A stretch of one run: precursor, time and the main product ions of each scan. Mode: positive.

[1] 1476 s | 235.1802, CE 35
ProductMz	abundance
86.045	100
87.024	5

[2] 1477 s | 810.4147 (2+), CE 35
ProductMz	abundance
736.549	100
679.845	32
680.488	31
1164.436	22
665.981	16
737.481	15
722.631	12
787.797	12
1165.504	11
1221.477	11

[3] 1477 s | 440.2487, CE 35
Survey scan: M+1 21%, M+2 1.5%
ProductMz	abundance
294.942	100
258.858	54
276.773	22
162.872	15
294.261	15
243.230	13
240.884	12
145.062	9
216.909	9
273.136	8

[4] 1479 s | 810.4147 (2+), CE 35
ProductMz	abundance
736.267	100
737.017	95
680.043	90
1164.463	35
788.066	29
1165.487	21
1221.493	17
1065.424	16
723.023	16
666.548	15

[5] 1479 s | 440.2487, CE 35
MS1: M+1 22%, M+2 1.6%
ProductMz	abundance
294.831	100
258.861	52
277.022	15
243.037	15
162.920	14
240.982	10
216.872	8
273.185	8
145.056	6
404.727	6

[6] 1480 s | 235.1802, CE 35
ProductMz	abundance
86.002	100
87.083	5

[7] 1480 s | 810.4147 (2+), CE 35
ProductMz	abundance
736.363	100
737.061	65
680.507	49
679.819	42
1164.509	29
722.583	24
787.900	16
1165.534	15
788.551	14
666.525	12

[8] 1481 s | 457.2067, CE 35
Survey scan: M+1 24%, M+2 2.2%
ProductMz	abundance
209.112	100
438.873	43
420.674	14
191.137	13
165.159	11
151.145	8
368.354	5
421.378	4
398.215	4
283.089	4

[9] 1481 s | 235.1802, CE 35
ProductMz	abundance
86.056	100
87.131	4

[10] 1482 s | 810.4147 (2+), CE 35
ProductMz	abundance
736.552	100
680.554	35
679.807	35
1164.562	21
666.102	19
737.465	15
722.664	14
788.518	12
787.825	10
1221.448	10

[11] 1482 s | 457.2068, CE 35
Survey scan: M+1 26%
ProductMz	abundance
209.207	100
439.044	23
165.033	14
191.127	12
149.142	4
295.146	3
395.354	3
425.193	2
403.270	2
136.928	2

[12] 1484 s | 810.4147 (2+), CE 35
ProductMz	abundance
736.358	100
680.009	88
737.049	86
1164.467	31
788.061	28
722.636	24
1165.564	21
1065.407	16
1221.600	16
666.500	15

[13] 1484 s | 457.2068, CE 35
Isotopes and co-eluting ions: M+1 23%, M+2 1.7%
ProductMz	abundance
209.098	100
438.895	12
191.059	7
151.157	7
149.135	6
421.081	6
295.286	5
294.236	4
440.007	2

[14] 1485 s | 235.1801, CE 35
ProductMz	abundance
86.045	100
87.105	6

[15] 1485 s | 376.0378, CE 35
ProductMz	abundance
307.930	100
308.987	6

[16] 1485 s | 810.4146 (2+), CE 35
ProductMz	abundance
736.342	100
737.081	83
680.042	81
1164.490	33
788.046	25
1165.453	18
723.121	14
1221.504	14
665.824	14
1065.381	13

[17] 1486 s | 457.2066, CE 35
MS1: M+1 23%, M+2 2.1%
ProductMz	abundance
209.182	100
151.042	7
439.029	6
165.031	6
191.105	5
149.160	4
173.214	3
421.056	3
395.122	2

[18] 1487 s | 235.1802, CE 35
ProductMz	abundance
86.045	100
87.023	5

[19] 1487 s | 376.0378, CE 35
ProductMz	abundance
307.959	100
308.929	6

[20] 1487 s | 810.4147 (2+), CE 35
ProductMz	abundance
737.014	100
736.326	99
680.001	95
1164.400	33
722.643	25
666.100	23
1165.479	19
1221.487	16
787.838	15
680.947	15

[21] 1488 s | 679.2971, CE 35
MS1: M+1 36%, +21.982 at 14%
ProductMz	abundance
647.135	100
522.115	33
464.206	16
490.178	14
629.244	11
508.153	7
643.182	6
611.122	5
401.092	5
603.293	4

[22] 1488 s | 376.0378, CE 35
ProductMz	abundance
307.944	100
309.040	6

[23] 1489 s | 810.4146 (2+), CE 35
ProductMz	abundance
736.813	100
679.835	35
680.535	24
1164.488	18
666.177	14
787.986	13
722.606	13
1165.495	10
736.074	10
1221.532	8

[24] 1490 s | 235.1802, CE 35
ProductMz	abundance
86.058	100
87.104	5

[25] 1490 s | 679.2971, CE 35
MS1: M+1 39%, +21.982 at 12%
ProductMz	abundance
647.182	100
522.080	31
648.173	21
464.195	13
629.110	11
490.140	10
507.962	8
523.172	7
643.075	7
611.090	4

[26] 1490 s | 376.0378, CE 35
ProductMz	abundance
307.964	100
308.956	4

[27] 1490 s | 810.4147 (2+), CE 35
ProductMz	abundance
736.373	100
737.059	79
679.833	59
680.551	43
1164.495	35
788.111	27
1165.553	17
1221.467	16
665.831	15
666.547	14

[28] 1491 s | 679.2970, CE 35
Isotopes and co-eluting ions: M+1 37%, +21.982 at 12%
ProductMz	abundance
647.173	100
522.148	30
648.168	25
464.208	14
490.129	11
629.158	10
507.981	9
523.135	7
643.127	6
611.166	5

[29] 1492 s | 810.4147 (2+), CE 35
ProductMz	abundance
736.555	100
680.075	54
1164.469	20
788.058	16
722.641	15
666.055	14
1165.502	14
737.457	13
1221.481	10
1065.396	8

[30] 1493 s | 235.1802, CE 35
ProductMz	abundance
86.024	100
87.090	5

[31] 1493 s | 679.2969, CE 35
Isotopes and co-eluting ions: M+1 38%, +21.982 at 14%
ProductMz	abundance
647.152	100
522.075	34
648.186	24
464.183	14
629.130	12
490.124	12
507.977	9
523.172	7
643.136	6
401.139	5

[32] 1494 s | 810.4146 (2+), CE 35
ProductMz	abundance
736.452	100
679.941	56
1164.485	26
788.094	18
722.539	14
666.001	13
1221.475	13
1065.452	12
793.381	9
801.711	7

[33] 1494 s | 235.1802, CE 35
ProductMz	abundance
86.039	100
87.107	5

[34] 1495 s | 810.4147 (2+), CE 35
ProductMz	abundance
736.351	100
737.073	84
680.469	52
679.795	44
1164.479	32
788.065	26
722.637	21
665.891	17
1165.503	17
1221.495	14

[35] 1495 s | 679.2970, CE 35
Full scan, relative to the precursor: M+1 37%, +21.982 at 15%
ProductMz	abundance
647.169	100
522.104	33
464.203	16
490.134	15
629.086	13
643.043	8
508.200	7
611.240	5
401.120	5
603.267	4

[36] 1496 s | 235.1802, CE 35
ProductMz	abundance
86.037	100
87.026	5

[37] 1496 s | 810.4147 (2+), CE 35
ProductMz	abundance
736.570	100
680.030	51
1164.543	19
788.127	14
722.696	13
1165.536	10
737.461	9
665.853	9
1065.417	9
1221.452	8

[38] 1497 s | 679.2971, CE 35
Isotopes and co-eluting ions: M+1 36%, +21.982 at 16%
ProductMz	abundance
647.142	100
522.140	34
464.208	17
490.157	15
629.054	14
643.073	8
508.143	8
611.141	6
401.081	5
603.005	5

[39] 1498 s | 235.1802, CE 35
ProductMz	abundance
86.026	100
87.102	6

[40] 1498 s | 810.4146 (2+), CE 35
ProductMz	abundance
736.544	100
679.840	36
680.580	24
1164.491	22
788.050	17
737.399	14
1165.515	12
722.359	10
665.801	9
1221.421	9

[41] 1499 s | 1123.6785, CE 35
ProductMz	abundance
1065.566	100
1105.604	24
994.571	7
1037.645	4
1095.540	3
863.514	3

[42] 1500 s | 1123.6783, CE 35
ProductMz	abundance
1065.582	100
1105.586	25
994.707	6
1037.519	4
1095.580	3
863.543	2

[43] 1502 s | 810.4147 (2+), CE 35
ProductMz	abundance
736.359	100
680.007	81
737.042	70
1164.471	32
722.586	20
1165.511	18
787.890	15
788.535	14
1221.492	13
1065.375	13

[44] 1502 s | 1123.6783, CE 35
ProductMz	abundance
1065.574	100
1105.616	24
994.568	8
1037.627	4
1095.546	4
863.578	3

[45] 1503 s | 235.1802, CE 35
ProductMz	abundance
86.009	100
87.074	5

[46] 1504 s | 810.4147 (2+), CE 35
ProductMz	abundance
736.520	100
680.052	53
1164.499	21
737.454	18
666.039	16
1165.487	12
787.990	12
1221.420	9
680.990	9
722.383	8

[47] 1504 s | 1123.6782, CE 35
ProductMz	abundance
1065.583	100
1105.621	24
994.531	7
1037.554	4
1095.609	4
863.552	3
1066.617	2

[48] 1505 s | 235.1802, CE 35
ProductMz	abundance
86.029	100
87.094	6

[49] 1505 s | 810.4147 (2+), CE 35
ProductMz	abundance
736.544	100
680.146	54
1164.482	20
737.434	12
722.618	12
788.501	11
1165.557	11
1065.421	9
665.859	9
787.853	8

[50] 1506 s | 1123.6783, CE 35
ProductMz	abundance
1065.582	100
1105.622	23
994.552	7
1037.532	4
1095.548	4
863.519	3
1066.570	2

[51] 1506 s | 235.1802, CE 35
ProductMz	abundance
86.028	100
87.045	5

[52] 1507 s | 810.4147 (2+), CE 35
ProductMz	abundance
736.580	100
679.853	34
680.595	23
1164.477	19
722.605	13
787.888	12
1165.535	11
737.526	10
665.808	9
1065.536	9

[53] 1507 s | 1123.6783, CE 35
ProductMz	abundance
1065.545	100
1105.587	25
994.527	7
1037.567	4
1095.576	3
863.345	3
1066.439	2

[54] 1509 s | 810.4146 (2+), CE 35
ProductMz	abundance
736.516	100
680.049	54
1164.423	19
788.065	17
666.084	14
737.499	13
722.497	10
1165.415	10
793.304	8
1065.479	7

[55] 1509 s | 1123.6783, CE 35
ProductMz	abundance
1065.592	100
1105.625	25
994.579	7
1037.545	4
1095.621	3
863.546	2

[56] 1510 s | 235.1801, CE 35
ProductMz	abundance
86.020	100
87.073	6

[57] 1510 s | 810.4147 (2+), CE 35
ProductMz	abundance
736.352	100
737.058	78
680.031	73
1164.469	31
788.011	25
666.088	19
1165.485	18
722.464	15
1221.461	15
680.952	14

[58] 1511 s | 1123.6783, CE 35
ProductMz	abundance
1065.565	100
1105.617	25
994.511	8
1037.620	4
1095.578	3
1066.618	2

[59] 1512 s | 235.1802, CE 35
ProductMz	abundance
86.062	100
87.010	5

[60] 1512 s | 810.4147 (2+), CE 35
ProductMz	abundance
736.544	100
680.071	56
1164.552	18
722.556	12
1165.425	11
737.504	10
788.491	10
1065.373	10
787.760	9
1221.442	8

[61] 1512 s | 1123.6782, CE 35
ProductMz	abundance
1065.575	100
1105.573	24
994.543	8
1037.562	4
1095.581	4
863.476	3

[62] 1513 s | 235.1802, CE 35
ProductMz	abundance
86.029	100
87.033	5

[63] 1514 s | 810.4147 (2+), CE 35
ProductMz	abundance
736.277	100
737.026	93
680.029	90
1164.478	37
666.076	27
787.839	21
1165.583	20
723.003	18
788.569	17
680.967	15

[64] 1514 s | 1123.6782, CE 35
ProductMz	abundance
1065.610	100
1105.604	23
994.572	8
1037.570	4
1095.614	3
863.505	3

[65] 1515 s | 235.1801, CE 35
ProductMz	abundance
86.015	100
87.126	5

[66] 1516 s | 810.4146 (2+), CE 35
ProductMz	abundance
736.335	100
737.068	80
679.769	49
680.494	43
1164.453	28
666.110	24
1165.479	20
788.456	15
722.363	13
1221.509	13

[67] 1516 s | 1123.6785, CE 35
ProductMz	abundance
1065.588	100
1105.600	23
994.487	7
1037.557	4
1095.568	3
863.472	3

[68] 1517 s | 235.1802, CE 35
ProductMz	abundance
86.004	100
87.020	5

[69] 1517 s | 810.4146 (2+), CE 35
ProductMz	abundance
736.517	100
680.150	57
1164.487	17
737.422	14
788.545	12
1165.477	11
665.821	10
1221.470	9
722.387	9
723.138	9

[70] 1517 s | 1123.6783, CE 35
ProductMz	abundance
1065.588	100
1105.577	24
994.522	8
1037.569	5
1095.557	3
863.624	2
1066.558	2

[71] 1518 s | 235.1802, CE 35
ProductMz	abundance
86.035	100
87.106	6

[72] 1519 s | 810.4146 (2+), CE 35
ProductMz	abundance
736.549	100
679.800	31
680.440	27
1164.493	20
737.462	15
722.568	14
788.537	11
1165.459	10
1221.472	9
787.825	8

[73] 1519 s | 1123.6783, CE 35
ProductMz	abundance
1065.562	100
1105.522	24
994.549	8
1037.609	5
1095.517	3
863.531	3
1066.554	2

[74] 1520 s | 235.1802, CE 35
ProductMz	abundance
86.051	100
87.034	6

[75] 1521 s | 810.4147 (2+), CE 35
ProductMz	abundance
736.863	100
680.036	56
1164.513	21
736.145	18
788.003	17
722.647	14
1165.531	12
1065.432	10
793.242	10
680.954	9

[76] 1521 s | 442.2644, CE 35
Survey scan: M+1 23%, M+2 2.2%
ProductMz	abundance
294.871	100
258.845	54
292.868	35
162.963	23
424.695	18
424.021	15
276.999	14
144.973	11
241.106	11
292.150	9

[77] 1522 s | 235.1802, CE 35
ProductMz	abundance
86.013	100
87.115	5

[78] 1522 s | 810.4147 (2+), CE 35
ProductMz	abundance
736.582	100
679.770	29
680.544	28
1164.529	22
666.163	14
737.512	11
1165.515	11
788.519	9
1221.519	9
787.783	8

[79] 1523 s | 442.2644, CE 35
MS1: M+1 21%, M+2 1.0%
ProductMz	abundance
294.897	100
258.881	55
292.727	49
162.910	24
276.906	13
144.990	11
241.044	10
262.707	8
216.956	6
133.061	6

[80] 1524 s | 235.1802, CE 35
ProductMz	abundance
86.038	100
87.118	6

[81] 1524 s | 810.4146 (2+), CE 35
ProductMz	abundance
736.357	100
737.051	67
679.833	52
680.541	42
1164.479	28
722.621	20
1165.528	19
788.457	15
665.869	15
787.840	14

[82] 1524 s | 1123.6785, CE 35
ProductMz	abundance
1065.570	100
1105.607	24
994.565	8
1037.528	4
1095.656	3
863.514	2

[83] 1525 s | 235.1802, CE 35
ProductMz	abundance
86.022	100
87.130	5

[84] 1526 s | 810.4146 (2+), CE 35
ProductMz	abundance
736.331	100
737.051	68
679.786	46
680.487	43
1164.441	29
788.034	23
666.111	19
1165.538	16
723.056	13
1065.405	13

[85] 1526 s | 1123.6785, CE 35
ProductMz	abundance
1065.579	100
1105.561	25
994.530	8
1095.542	4
1037.623	4
863.490	3
898.471	2
1066.720	2

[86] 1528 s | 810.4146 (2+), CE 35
ProductMz	abundance
736.555	100
680.550	34
679.786	34
1164.483	19
722.604	15
788.071	14
737.504	13
1165.438	12
665.866	9
1065.444	8

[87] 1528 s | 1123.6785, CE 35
ProductMz	abundance
1065.524	100
1105.539	25
994.478	7
1037.571	4
1095.668	3
863.461	2

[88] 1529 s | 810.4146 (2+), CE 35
ProductMz	abundance
737.019	100
736.326	88
679.798	46
680.498	45
1164.442	31
666.129	24
722.609	20
1165.495	20
788.584	17
1221.522	14

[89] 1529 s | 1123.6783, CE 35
ProductMz	abundance
1065.579	100
1105.570	24
994.550	8
1037.632	4
1095.558	4
863.410	2

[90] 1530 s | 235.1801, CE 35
ProductMz	abundance
86.042	100
87.109	5

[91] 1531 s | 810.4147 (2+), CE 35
ProductMz	abundance
736.537	100
679.849	35
680.512	27
1164.497	21
737.472	16
788.576	11
787.851	11
1165.470	11
665.894	9
1065.384	9

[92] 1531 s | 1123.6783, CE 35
ProductMz	abundance
1065.556	100
1105.576	24
994.495	7
1037.620	4
1095.524	4
863.604	2

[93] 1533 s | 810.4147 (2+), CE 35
ProductMz	abundance
736.545	100
680.041	50
1164.493	20
737.470	15
666.052	15
722.565	13
1165.560	11
788.488	11
1221.451	9
1065.407	9

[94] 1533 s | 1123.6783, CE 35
ProductMz	abundance
1065.531	100
1105.590	24
994.498	8
1037.561	4
1095.650	4
863.462	3
1066.572	2

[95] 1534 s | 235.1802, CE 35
ProductMz	abundance
86.058	100
87.032	5

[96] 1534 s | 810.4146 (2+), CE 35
ProductMz	abundance
736.338	100
680.032	71
737.063	62
1164.475	30
666.017	20
787.807	16
1165.483	15
788.567	12
723.089	12
1221.416	11

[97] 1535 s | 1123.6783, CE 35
ProductMz	abundance
1065.581	100
1105.593	24
994.480	7
1037.613	4
1095.544	3
1066.564	2
863.541	2

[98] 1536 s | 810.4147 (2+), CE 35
ProductMz	abundance
736.570	100
679.833	33
680.525	25
1164.445	21
788.017	18
666.097	14
737.449	13
722.583	12
1165.539	12
1065.457	8

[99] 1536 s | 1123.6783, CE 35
ProductMz	abundance
1065.531	100
1105.590	24
994.529	8
1037.601	4
1095.623	3
863.354	3

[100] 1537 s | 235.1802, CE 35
ProductMz	abundance
85.996	100
87.084	5

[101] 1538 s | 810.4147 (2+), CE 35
ProductMz	abundance
736.385	100
737.012	77
680.562	44
679.764	41
1164.453	30
788.052	26
722.673	22
1165.500	18
1221.484	15
1065.455	14

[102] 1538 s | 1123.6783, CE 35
ProductMz	abundance
1065.526	100
1105.620	23
994.538	7
1037.557	4
1095.660	3
863.548	3

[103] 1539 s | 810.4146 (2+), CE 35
ProductMz	abundance
736.558	100
680.040	57
1164.469	17
666.072	15
1165.531	13
737.483	12
1221.560	9
787.874	9
680.975	8
788.536	8

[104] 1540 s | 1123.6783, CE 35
ProductMz	abundance
1065.560	100
1105.578	25
994.571	7
1037.546	4
1095.522	3
863.410	3

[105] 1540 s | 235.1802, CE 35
ProductMz	abundance
86.048	100
87.042	5

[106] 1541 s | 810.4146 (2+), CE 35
ProductMz	abundance
736.361	100
680.006	78
737.032	65
1164.448	27
666.051	24
788.045	23
1165.498	16
1221.636	13
1065.351	12
723.186	12

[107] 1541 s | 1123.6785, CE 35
ProductMz	abundance
1065.531	100
1105.586	24
994.554	8
1037.593	4
1095.591	3
863.375	3
1066.515	2
898.504	2

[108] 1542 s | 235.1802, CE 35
ProductMz	abundance
86.035	100
87.130	5

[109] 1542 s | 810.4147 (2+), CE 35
ProductMz	abundance
736.534	100
680.062	48
1164.535	17
788.139	14
737.409	13
722.649	11
1165.550	10
1221.459	8
665.821	8
1065.432	7

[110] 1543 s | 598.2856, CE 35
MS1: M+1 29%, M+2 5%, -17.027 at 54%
ProductMz	abundance
315.164	100
544.921	96
527.222	58
563.017	44
333.003	37
287.278	37
269.182	35
297.194	21
423.255	13
526.579	12

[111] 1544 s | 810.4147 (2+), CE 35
ProductMz	abundance
736.556	100
680.023	53
1164.433	20
788.068	19
737.571	16
666.114	14
1165.519	12
1065.482	10
722.401	9
1221.489	9

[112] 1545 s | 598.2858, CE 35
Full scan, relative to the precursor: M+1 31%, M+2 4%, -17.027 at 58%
ProductMz	abundance
315.145	100
545.072	80
527.125	55
562.934	49
287.231	35
269.242	34
332.973	32
297.157	20
423.170	13
517.235	12

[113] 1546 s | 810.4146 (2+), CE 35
ProductMz	abundance
736.280	100
737.048	93
680.001	82
1164.492	37
680.919	20
665.890	19
787.825	18
1165.522	18
722.464	14
788.597	14

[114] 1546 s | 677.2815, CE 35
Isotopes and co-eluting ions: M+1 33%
ProductMz	abundance
659.138	100
627.183	11
645.183	7
658.326	6
635.830	3
515.356	3
647.068	3
626.182	2

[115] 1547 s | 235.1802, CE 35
ProductMz	abundance
86.027	100
87.073	5

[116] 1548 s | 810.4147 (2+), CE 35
ProductMz	abundance
736.346	100
737.068	87
679.782	50
680.542	46
1164.489	31
722.614	24
666.052	24
788.585	17
1165.434	17
787.772	14

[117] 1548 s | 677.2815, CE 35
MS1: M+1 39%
ProductMz	abundance
659.145	100
658.383	17
626.963	8
515.065	7
641.238	5
497.293	5
645.386	4
640.336	4
664.232	3
647.005	3

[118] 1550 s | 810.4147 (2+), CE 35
ProductMz	abundance
736.652	100
679.863	30
680.551	22
1164.501	18
666.076	14
787.860	11
1165.548	9
788.550	8
1065.408	8
1221.578	8

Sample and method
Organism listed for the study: Cucurbita maxima
MS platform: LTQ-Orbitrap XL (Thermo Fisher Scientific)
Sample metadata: organism: Cucurbita maxima; treatment: raw; isolate: KDRI2022_SE67_CM0001
Study: LC-MS analysis of boiled squash
